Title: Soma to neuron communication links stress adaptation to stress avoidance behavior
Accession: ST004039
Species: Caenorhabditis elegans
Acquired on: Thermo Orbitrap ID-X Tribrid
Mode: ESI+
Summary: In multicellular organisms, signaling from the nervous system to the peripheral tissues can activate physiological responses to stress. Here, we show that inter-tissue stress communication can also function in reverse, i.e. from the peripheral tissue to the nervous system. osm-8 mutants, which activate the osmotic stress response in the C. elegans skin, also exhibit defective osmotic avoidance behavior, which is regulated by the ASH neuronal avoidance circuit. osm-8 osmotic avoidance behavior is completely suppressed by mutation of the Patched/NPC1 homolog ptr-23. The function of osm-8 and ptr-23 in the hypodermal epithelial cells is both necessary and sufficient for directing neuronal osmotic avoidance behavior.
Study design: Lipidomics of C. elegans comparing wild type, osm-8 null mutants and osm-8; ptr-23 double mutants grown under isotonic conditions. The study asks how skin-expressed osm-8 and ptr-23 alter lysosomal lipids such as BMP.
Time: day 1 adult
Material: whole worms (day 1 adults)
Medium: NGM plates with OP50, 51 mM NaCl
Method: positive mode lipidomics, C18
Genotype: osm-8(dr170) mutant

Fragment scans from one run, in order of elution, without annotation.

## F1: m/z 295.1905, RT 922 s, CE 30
BIG PEAKS [over 30%]: [86.0994, 90.5941, 112.9974, 122.8015]

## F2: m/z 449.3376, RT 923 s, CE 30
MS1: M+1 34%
BIG PEAKS [over 30%]: [59.0602]
MID-SIZE PEAKS [10 to 30%]: [64.0675, 88.1119, 386.9384]

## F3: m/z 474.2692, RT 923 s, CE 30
BIG PEAKS [over 30%]: [57.9067, 57.9464, 59.0604, 88.1121, 119.1569]

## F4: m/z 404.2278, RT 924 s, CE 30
BIG PEAKS [over 30%]: [88.1120]
MID-SIZE PEAKS [10 to 30%]: [69.9980, 183.2771, 395.1801]

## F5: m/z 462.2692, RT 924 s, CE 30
BIG PEAKS [over 30%]: [59.0605, 70.1679, 74.4794, 78.8346, 88.1120, 102.1277, 170.5201, 174.7408, 301.5321]
MID-SIZE PEAKS [10 to 30%]: [179.6505]

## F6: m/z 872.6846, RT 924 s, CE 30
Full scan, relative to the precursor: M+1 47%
BIG PEAKS [over 30%]: [184.0730, 255.0392, 404.2237, 433.6761, 472.1461, 711.1906, 716.5919]

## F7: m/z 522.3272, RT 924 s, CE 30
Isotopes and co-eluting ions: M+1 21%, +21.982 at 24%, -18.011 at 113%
BIG PEAKS [over 30%]: [88.1119, 97.0656, 102.1280, 132.9696, 360.0412]

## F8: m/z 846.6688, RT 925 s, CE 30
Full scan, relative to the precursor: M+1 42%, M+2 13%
BIG PEAKS [over 30%]: [184.0733]
SMALL PEAKS [up to 10%]: [117.5616, 416.7630, 788.6056]

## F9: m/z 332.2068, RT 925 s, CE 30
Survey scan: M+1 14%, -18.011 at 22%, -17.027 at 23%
BIG PEAKS [over 30%]: [88.1119, 109.1013, 113.0598, 131.1315]

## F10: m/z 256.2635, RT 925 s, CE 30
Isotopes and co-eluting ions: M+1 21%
BIG PEAKS [over 30%]: [256.2645]
MID-SIZE PEAKS [10 to 30%]: [53.1214, 66.7858, 70.4040, 95.2275, 120.2626, 133.0066, 181.9056]

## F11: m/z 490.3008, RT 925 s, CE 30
BIG PEAKS [over 30%]: [59.0603, 88.1121]
MID-SIZE PEAKS [10 to 30%]: [53.8917, 77.0660, 389.6919]

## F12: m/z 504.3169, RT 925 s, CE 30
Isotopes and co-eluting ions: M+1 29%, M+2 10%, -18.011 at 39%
BIG PEAKS [over 30%]: [59.0605, 88.1117, 293.0995]
MID-SIZE PEAKS [10 to 30%]: [74.4665, 89.4236, 150.5019]

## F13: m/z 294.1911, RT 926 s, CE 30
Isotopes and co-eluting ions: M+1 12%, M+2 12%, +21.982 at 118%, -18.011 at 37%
BIG PEAKS [over 30%]: [72.3607, 72.6034, 113.9062, 156.8678]

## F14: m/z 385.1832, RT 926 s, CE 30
BIG PEAKS [over 30%]: [88.1121, 97.0650, 105.1258, 109.0650, 255.1266]

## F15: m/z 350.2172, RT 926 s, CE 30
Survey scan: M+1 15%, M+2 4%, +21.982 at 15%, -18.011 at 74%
BIG PEAKS [over 30%]: [194.8838, 252.8633, 290.2207, 294.0703]

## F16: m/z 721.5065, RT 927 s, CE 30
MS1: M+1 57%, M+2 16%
BIG PEAKS [over 30%]: [579.5367, 580.5377]
MID-SIZE PEAKS [10 to 30%]: [81.0698, 103.9108, 435.2103]

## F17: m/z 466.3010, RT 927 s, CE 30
BIG PEAKS [over 30%]: [76.0813, 83.9462, 88.9822, 163.9456, 178.8333, 220.8098]

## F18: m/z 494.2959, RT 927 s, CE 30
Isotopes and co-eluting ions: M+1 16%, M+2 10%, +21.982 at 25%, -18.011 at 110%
BIG PEAKS [over 30%]: [60.6805, 85.5493, 88.1118, 99.0447]

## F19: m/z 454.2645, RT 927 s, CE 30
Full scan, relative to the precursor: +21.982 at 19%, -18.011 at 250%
BIG PEAKS [over 30%]: [59.0106, 191.8750, 204.9323, 409.2382, 432.3333, 436.8189, 436.8910]

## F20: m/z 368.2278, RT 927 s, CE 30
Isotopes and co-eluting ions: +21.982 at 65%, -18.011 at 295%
BIG PEAKS [over 30%]: [59.6978, 69.9166, 123.0809, 128.2054, 157.9370, 165.7078]

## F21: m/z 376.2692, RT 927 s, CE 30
BIG PEAKS [over 30%]: [59.0604, 88.1121, 105.9924, 113.0604, 118.0805, 153.8934]

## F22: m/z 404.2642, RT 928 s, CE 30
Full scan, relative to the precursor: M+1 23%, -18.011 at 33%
BIG PEAKS [over 30%]: [88.1118, 206.0764]
MID-SIZE PEAKS [10 to 30%]: [111.9885, 132.0325]

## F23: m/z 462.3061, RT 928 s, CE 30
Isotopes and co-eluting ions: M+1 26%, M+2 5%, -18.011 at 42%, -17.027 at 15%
BIG PEAKS [over 30%]: [59.0606, 81.9087, 87.0443, 88.1121, 102.1275]
MID-SIZE PEAKS [10 to 30%]: [82.0235]

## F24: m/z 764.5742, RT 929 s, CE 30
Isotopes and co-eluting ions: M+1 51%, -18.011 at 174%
BIG PEAKS [over 30%]: [102.1275]
MID-SIZE PEAKS [10 to 30%]: [184.0741]
SMALL PEAKS [up to 10%]: [150.0950, 330.9332, 350.6576, 429.6536]

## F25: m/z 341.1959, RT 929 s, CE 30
BIG PEAKS [over 30%]: [60.0342, 88.1119, 285.8369]

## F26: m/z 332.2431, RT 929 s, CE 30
BIG PEAKS [over 30%]: [88.1118, 133.8052, 255.1276]

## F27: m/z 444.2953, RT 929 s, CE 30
BIG PEAKS [over 30%]: [59.0603, 88.1121, 255.0880, 302.7753]

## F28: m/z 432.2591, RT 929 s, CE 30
BIG PEAKS [over 30%]: [59.0603, 88.1117]
MID-SIZE PEAKS [10 to 30%]: [102.1281, 224.8135]

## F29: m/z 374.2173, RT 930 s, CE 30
BIG PEAKS [over 30%]: [73.0104, 74.0964, 88.1120, 102.1276, 150.1947, 169.0878, 265.1212, 270.8570, 288.3392]

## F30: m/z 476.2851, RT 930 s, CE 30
BIG PEAKS [over 30%]: [50.9417, 59.0603, 85.0402, 88.1120, 96.0292, 102.1277, 311.2793, 319.1269, 410.1333]

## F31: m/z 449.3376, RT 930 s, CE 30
BIG PEAKS [over 30%]: [59.0603]
MID-SIZE PEAKS [10 to 30%]: [50.0424, 88.1117, 97.0652]

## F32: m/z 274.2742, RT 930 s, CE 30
BIG PEAKS [over 30%]: [274.2745]
MID-SIZE PEAKS [10 to 30%]: [98.0407, 104.8063, 111.6012, 239.1270]

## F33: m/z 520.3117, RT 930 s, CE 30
BIG PEAKS [over 30%]: [88.1120, 102.1275, 181.9900]
MID-SIZE PEAKS [10 to 30%]: [434.9674]

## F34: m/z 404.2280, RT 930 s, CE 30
BIG PEAKS [over 30%]: [59.0602, 88.1120, 241.2189]
MID-SIZE PEAKS [10 to 30%]: [267.9870]

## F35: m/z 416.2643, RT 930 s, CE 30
BIG PEAKS [over 30%]: [59.0604, 59.7844, 88.1119, 97.0644]
MID-SIZE PEAKS [10 to 30%]: [102.2788]

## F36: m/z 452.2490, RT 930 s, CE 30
BIG PEAKS [over 30%]: [74.0962, 133.0865, 183.9462, 239.1498, 324.8376]

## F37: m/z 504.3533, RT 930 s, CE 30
BIG PEAKS [over 30%]: [59.0603, 88.1121]
MID-SIZE PEAKS [10 to 30%]: [57.8435, 63.3949, 142.7650, 439.7117]

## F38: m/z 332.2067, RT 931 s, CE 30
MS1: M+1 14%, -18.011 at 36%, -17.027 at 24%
BIG PEAKS [over 30%]: [71.3953, 88.1122, 89.2788, 164.2706, 169.0863, 192.5185, 305.5144, 311.4245]

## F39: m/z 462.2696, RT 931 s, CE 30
BIG PEAKS [over 30%]: [59.0604, 88.1120, 102.1275]
MID-SIZE PEAKS [10 to 30%]: [94.9064]

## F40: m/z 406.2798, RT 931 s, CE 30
BIG PEAKS [over 30%]: [54.0995, 60.2595, 63.6148, 65.5720, 88.1121, 94.5452, 108.0286, 110.2329, 113.5308, 171.3879]

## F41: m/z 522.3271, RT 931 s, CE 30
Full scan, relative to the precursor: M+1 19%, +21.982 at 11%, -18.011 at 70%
BIG PEAKS [over 30%]: [61.9538, 88.1122, 90.0386, 99.0438, 209.1887, 295.9870]

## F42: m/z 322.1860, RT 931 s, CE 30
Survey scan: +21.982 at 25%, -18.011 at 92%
BIG PEAKS [over 30%]: [50.6622, 59.1694, 74.2378, 75.2994, 90.5940, 123.5653, 316.1333]

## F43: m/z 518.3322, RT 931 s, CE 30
BIG PEAKS [over 30%]: [88.1118, 102.1276, 103.9794, 175.0251, 214.9943, 386.4526]

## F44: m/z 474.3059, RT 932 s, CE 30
BIG PEAKS [over 30%]: [59.0602, 65.9329, 88.1119]
MID-SIZE PEAKS [10 to 30%]: [248.1324]

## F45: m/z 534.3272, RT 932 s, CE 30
BIG PEAKS [over 30%]: [59.0603, 75.5897, 86.6250, 88.1119]

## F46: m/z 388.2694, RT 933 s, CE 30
BIG PEAKS [over 30%]: [88.1120]
MID-SIZE PEAKS [10 to 30%]: [58.9528, 82.0713, 236.7298]

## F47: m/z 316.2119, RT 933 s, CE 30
BIG PEAKS [over 30%]: [88.1120, 97.0646, 102.0912, 316.2134]

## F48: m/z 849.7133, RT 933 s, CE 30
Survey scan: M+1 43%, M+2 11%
BIG PEAKS [over 30%]: [184.0729, 624.5979]
MID-SIZE PEAKS [10 to 30%]: [121.1015, 633.5799]

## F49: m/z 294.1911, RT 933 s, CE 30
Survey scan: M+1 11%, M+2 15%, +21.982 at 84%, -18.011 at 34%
BIG PEAKS [over 30%]: [75.7549, 133.0489]

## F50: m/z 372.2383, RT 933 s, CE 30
BIG PEAKS [over 30%]: [59.0601, 78.0265, 88.1120, 243.9122]

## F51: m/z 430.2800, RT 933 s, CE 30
BIG PEAKS [over 30%]: [88.1121]
MID-SIZE PEAKS [10 to 30%]: [65.6634, 80.2814, 91.2087, 216.0289, 247.3221]

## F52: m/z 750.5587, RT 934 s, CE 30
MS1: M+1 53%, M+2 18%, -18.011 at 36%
BIG PEAKS [over 30%]: [88.1119]
MID-SIZE PEAKS [10 to 30%]: [164.0085, 707.4985]
SMALL PEAKS [up to 10%]: [120.9662, 180.9459, 227.2157, 343.9652, 439.2191, 609.5155]

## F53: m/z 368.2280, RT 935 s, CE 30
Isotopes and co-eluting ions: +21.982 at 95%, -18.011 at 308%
BIG PEAKS [over 30%]: [86.8641, 106.0551, 116.1364, 148.0755, 153.9193, 165.8260, 169.0033, 199.9664, 214.1546, 259.0028]

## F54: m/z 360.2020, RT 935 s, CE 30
BIG PEAKS [over 30%]: [88.1121]
MID-SIZE PEAKS [10 to 30%]: [98.1710, 175.1555, 193.4581, 272.5797]

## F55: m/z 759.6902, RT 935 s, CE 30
BIG PEAKS [over 30%]: [184.0731, 618.5553]
SMALL PEAKS [up to 10%]: [83.0853, 86.0967, 95.0852, 120.1289, 184.0519, 585.4888, 617.5567, 619.5616]

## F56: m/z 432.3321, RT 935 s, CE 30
BIG PEAKS [over 30%]: [88.1120]
MID-SIZE PEAKS [10 to 30%]: [59.0602, 159.0649, 329.9540]

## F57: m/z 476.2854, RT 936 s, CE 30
BIG PEAKS [over 30%]: [59.0605, 66.9977, 88.1120, 113.0591, 136.9424]

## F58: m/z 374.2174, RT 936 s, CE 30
BIG PEAKS [over 30%]: [59.0602, 73.9330, 88.1120, 175.1750]

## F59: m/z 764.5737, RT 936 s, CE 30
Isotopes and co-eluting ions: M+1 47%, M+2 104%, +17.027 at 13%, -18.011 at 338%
BIG PEAKS [over 30%]: [102.1274]
MID-SIZE PEAKS [10 to 30%]: [184.0732]
SMALL PEAKS [up to 10%]: [96.1168, 129.0777, 194.1382, 287.9217, 633.9716]

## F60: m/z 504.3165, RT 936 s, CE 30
BIG PEAKS [over 30%]: [59.0604, 88.1120]
MID-SIZE PEAKS [10 to 30%]: [97.0645, 102.1277]

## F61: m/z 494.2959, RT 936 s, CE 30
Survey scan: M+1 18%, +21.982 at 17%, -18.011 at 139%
BIG PEAKS [over 30%]: [59.0604, 81.8767, 102.1275, 475.1324]

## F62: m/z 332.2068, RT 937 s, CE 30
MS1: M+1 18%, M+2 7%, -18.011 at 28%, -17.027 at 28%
BIG PEAKS [over 30%]: [74.0965, 88.1117, 169.0855, 256.7279]

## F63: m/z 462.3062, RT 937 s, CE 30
BIG PEAKS [over 30%]: [59.0602, 88.1120, 102.1276, 380.1903]
MID-SIZE PEAKS [10 to 30%]: [92.0217, 99.0438, 317.6807, 406.2157]

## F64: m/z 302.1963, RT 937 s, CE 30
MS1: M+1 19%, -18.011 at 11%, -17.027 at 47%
BIG PEAKS [over 30%]: [61.0071, 76.9740, 143.0551, 201.9337]

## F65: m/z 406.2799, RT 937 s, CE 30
BIG PEAKS [over 30%]: [59.0603, 88.1117, 94.9948, 97.1170, 174.1303, 253.3080]

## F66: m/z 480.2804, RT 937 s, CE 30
BIG PEAKS [over 30%]: [59.0604, 88.1119, 89.1154, 160.0712, 282.1277, 365.3284]

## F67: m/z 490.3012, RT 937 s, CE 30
BIG PEAKS [over 30%]: [88.1117]
MID-SIZE PEAKS [10 to 30%]: [74.0964, 217.0066, 347.8932]

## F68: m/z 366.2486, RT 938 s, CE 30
BIG PEAKS [over 30%]: [71.6143, 80.0320, 144.2230]

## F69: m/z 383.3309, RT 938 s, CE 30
BIG PEAKS [over 30%]: [88.1118, 201.3041, 319.3903, 383.3307]

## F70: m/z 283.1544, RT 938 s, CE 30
BIG PEAKS [over 30%]: [148.9600, 209.0788, 233.8913, 239.7988]

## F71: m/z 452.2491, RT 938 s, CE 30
BIG PEAKS [over 30%]: [66.0734, 88.1119, 89.0595, 133.0861, 182.8791, 239.1494]

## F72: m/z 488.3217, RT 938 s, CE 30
BIG PEAKS [over 30%]: [59.0604, 88.1120, 189.9299]
MID-SIZE PEAKS [10 to 30%]: [102.1274, 230.9159, 446.4067]

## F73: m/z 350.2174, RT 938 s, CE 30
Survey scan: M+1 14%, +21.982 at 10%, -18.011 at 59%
BIG PEAKS [over 30%]: [67.3322, 70.4358, 112.1228, 186.4034, 205.5895, 329.9950]

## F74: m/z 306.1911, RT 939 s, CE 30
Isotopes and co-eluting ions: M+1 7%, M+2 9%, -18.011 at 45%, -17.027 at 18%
BIG PEAKS [over 30%]: [64.8390, 110.4874, 142.4505, 156.0646, 187.6857]

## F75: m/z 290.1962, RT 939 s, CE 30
BIG PEAKS [over 30%]: [51.9038, 69.9994, 103.8764, 127.0756, 169.0859]

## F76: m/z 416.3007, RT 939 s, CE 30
BIG PEAKS [over 30%]: [88.1119]
MID-SIZE PEAKS [10 to 30%]: [59.0602, 111.1851, 141.8096]

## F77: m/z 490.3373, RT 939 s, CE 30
BIG PEAKS [over 30%]: [88.1120]
MID-SIZE PEAKS [10 to 30%]: [59.0608, 72.3416, 84.5413, 92.4212, 95.3281, 185.6286]

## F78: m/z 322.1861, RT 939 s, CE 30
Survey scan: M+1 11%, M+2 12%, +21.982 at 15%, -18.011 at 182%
BIG PEAKS [over 30%]: [64.4811, 83.8910, 186.6187, 238.8958]

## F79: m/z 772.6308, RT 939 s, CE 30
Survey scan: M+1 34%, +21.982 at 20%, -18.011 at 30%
BIG PEAKS [over 30%]: [184.0731]
SMALL PEAKS [up to 10%]: [86.0964, 184.0521, 632.5690]

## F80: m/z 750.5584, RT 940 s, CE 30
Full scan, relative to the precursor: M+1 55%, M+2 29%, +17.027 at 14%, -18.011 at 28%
BIG PEAKS [over 30%]: [88.1119]
SMALL PEAKS [up to 10%]: [120.9664, 164.0079, 195.9663, 432.3102, 470.2407, 707.4990]

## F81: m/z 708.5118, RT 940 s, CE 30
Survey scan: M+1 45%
BIG PEAKS [over 30%]: [495.2661, 551.3294, 607.3906, 663.4523]
MID-SIZE PEAKS [10 to 30%]: [439.2002]
SMALL PEAKS [up to 10%]: [219.0630, 281.7296]

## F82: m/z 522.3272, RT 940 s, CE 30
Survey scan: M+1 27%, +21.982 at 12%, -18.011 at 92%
BIG PEAKS [over 30%]: [88.1119, 459.3809]

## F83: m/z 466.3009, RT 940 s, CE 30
BIG PEAKS [over 30%]: [88.1117, 91.2270, 102.0355, 121.2641, 166.5838]

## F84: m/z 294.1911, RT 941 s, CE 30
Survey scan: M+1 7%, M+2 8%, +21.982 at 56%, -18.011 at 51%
BIG PEAKS [over 30%]: [65.5741, 79.7709, 86.7954, 109.0381, 146.4281, 179.8678, 196.1969]

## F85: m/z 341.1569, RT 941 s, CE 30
BIG PEAKS [over 30%]: [60.8769, 89.5649, 133.0565, 157.6505, 246.0382]

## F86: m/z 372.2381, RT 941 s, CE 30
BIG PEAKS [over 30%]: [88.1118]
MID-SIZE PEAKS [10 to 30%]: [152.9650, 156.2648]

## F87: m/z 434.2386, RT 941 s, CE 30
BIG PEAKS [over 30%]: [74.0964, 88.1120]
MID-SIZE PEAKS [10 to 30%]: [63.8609, 65.9125, 70.7192, 160.4218, 263.6277]

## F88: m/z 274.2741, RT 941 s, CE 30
BIG PEAKS [over 30%]: [274.2743]
MID-SIZE PEAKS [10 to 30%]: [79.5170, 93.9817, 211.1320]

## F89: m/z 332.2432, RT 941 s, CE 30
BIG PEAKS [over 30%]: [65.0683, 88.1125, 96.0892, 131.0165, 131.0309]

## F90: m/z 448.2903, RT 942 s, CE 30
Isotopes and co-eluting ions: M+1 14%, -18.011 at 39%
BIG PEAKS [over 30%]: [88.1118]
MID-SIZE PEAKS [10 to 30%]: [59.0603, 91.1214, 162.7476, 240.5856]
SMALL PEAKS [up to 10%]: [89.7696]

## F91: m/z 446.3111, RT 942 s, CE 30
BIG PEAKS [over 30%]: [59.0602, 88.1120]
MID-SIZE PEAKS [10 to 30%]: [102.1274, 355.0506]

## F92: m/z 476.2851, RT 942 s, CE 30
BIG PEAKS [over 30%]: [59.0602, 88.1119, 99.8504, 221.9436, 263.0839]

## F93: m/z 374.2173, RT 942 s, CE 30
BIG PEAKS [over 30%]: [59.0605, 74.0962, 88.1120, 348.7093]
MID-SIZE PEAKS [10 to 30%]: [62.0834]

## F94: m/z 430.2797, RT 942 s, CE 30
BIG PEAKS [over 30%]: [88.1120, 102.1276]
MID-SIZE PEAKS [10 to 30%]: [82.6557]

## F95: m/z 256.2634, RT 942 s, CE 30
BIG PEAKS [over 30%]: [256.2633]
MID-SIZE PEAKS [10 to 30%]: [70.9900, 75.0759, 151.1956]

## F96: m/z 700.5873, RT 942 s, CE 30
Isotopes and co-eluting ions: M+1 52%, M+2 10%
BIG PEAKS [over 30%]: [112.1096, 122.1826, 220.4159, 245.9313]

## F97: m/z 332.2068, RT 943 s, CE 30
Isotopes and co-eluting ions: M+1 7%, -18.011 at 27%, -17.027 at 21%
BIG PEAKS [over 30%]: [88.1120, 101.0808, 122.8850, 162.9743, 169.0852]

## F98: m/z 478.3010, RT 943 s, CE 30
BIG PEAKS [over 30%]: [88.1118]
SMALL PEAKS [up to 10%]: [53.7185, 59.0604, 75.3742, 123.0794, 124.1766, 153.5389, 217.5331]

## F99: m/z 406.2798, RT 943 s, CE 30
BIG PEAKS [over 30%]: [59.3020, 81.8320, 88.1121, 102.1870, 307.3995, 352.6581]

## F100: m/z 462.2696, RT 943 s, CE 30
BIG PEAKS [over 30%]: [88.1122, 102.1277, 119.0412, 174.1637, 243.9658]

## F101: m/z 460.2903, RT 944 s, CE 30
BIG PEAKS [over 30%]: [88.1119, 102.1276, 119.0855, 159.0658, 383.3171]

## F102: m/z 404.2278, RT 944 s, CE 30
BIG PEAKS [over 30%]: [88.1119]
MID-SIZE PEAKS [10 to 30%]: [84.1987, 108.5811, 109.4888, 120.2795]

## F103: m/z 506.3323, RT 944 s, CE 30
BIG PEAKS [over 30%]: [59.0604, 88.1119]
MID-SIZE PEAKS [10 to 30%]: [176.8289, 200.7972]

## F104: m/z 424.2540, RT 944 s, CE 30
BIG PEAKS [over 30%]: [51.6247, 89.0598, 93.3530, 97.5857, 109.6032, 133.0857, 184.7351, 262.5683, 388.0028]

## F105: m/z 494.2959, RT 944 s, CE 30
BIG PEAKS [over 30%]: [54.9439, 59.0602, 102.1280, 123.0806, 311.2949, 339.7814]

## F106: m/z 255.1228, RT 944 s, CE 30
BIG PEAKS [over 30%]: [59.4039, 82.4460, 89.8201, 195.1376, 195.8306]

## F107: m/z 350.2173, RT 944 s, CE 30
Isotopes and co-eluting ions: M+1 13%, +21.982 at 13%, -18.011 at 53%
BIG PEAKS [over 30%]: [55.6475, 66.8219, 96.6757, 113.3438, 149.9207, 215.7302, 262.1346]

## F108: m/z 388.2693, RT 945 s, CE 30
BIG PEAKS [over 30%]: [88.1118]
MID-SIZE PEAKS [10 to 30%]: [55.5346, 59.0604, 60.4143, 79.8045, 83.0760]

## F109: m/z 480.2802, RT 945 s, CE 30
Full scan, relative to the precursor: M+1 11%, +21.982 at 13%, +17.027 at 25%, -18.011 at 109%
BIG PEAKS [over 30%]: [88.1121, 95.0857, 97.0648]
MID-SIZE PEAKS [10 to 30%]: [59.0603, 85.1142, 92.9406, 240.0354, 301.0640, 468.0446]

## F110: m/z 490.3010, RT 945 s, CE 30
BIG PEAKS [over 30%]: [59.0604, 88.1120]
MID-SIZE PEAKS [10 to 30%]: [59.9128, 82.0692, 123.0804, 137.0961, 145.8814, 309.3773]

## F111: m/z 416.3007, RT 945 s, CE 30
BIG PEAKS [over 30%]: [88.1119, 119.0834, 132.0070, 176.9464]

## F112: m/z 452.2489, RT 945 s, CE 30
BIG PEAKS [over 30%]: [58.9880, 98.0852, 133.0864, 239.1494, 334.1273, 397.3673]

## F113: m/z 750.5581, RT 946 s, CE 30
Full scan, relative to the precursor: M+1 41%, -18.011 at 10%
BIG PEAKS [over 30%]: [88.1120]
MID-SIZE PEAKS [10 to 30%]: [609.5636]
SMALL PEAKS [up to 10%]: [349.0839, 517.7228, 607.5617, 608.5620]

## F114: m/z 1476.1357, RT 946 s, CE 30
BIG PEAKS [over 30%]: [589.5555, 605.5500]
MID-SIZE PEAKS [10 to 30%]: [606.5515]
SMALL PEAKS [up to 10%]: [265.2526, 306.2794, 590.5562]

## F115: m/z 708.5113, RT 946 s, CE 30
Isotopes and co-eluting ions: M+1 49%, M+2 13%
BIG PEAKS [over 30%]: [495.2661, 551.3282, 607.3907, 663.4512]
MID-SIZE PEAKS [10 to 30%]: [439.2028, 496.2769]
SMALL PEAKS [up to 10%]: [200.8378, 243.0279, 552.3307, 664.4653]

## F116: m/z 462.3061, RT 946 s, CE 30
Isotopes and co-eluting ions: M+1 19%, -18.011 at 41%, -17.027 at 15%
BIG PEAKS [over 30%]: [88.1118, 102.1276, 124.9465, 266.0926]

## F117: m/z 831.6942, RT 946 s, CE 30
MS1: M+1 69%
BIG PEAKS [over 30%]: [102.1276, 589.5577]
MID-SIZE PEAKS [10 to 30%]: [110.0439, 424.4158, 443.7363, 588.4162, 608.3370]

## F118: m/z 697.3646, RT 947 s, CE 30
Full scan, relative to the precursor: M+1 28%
BIG PEAKS [over 30%]: [77.1405, 114.1518, 162.4290, 238.6617, 247.1010]
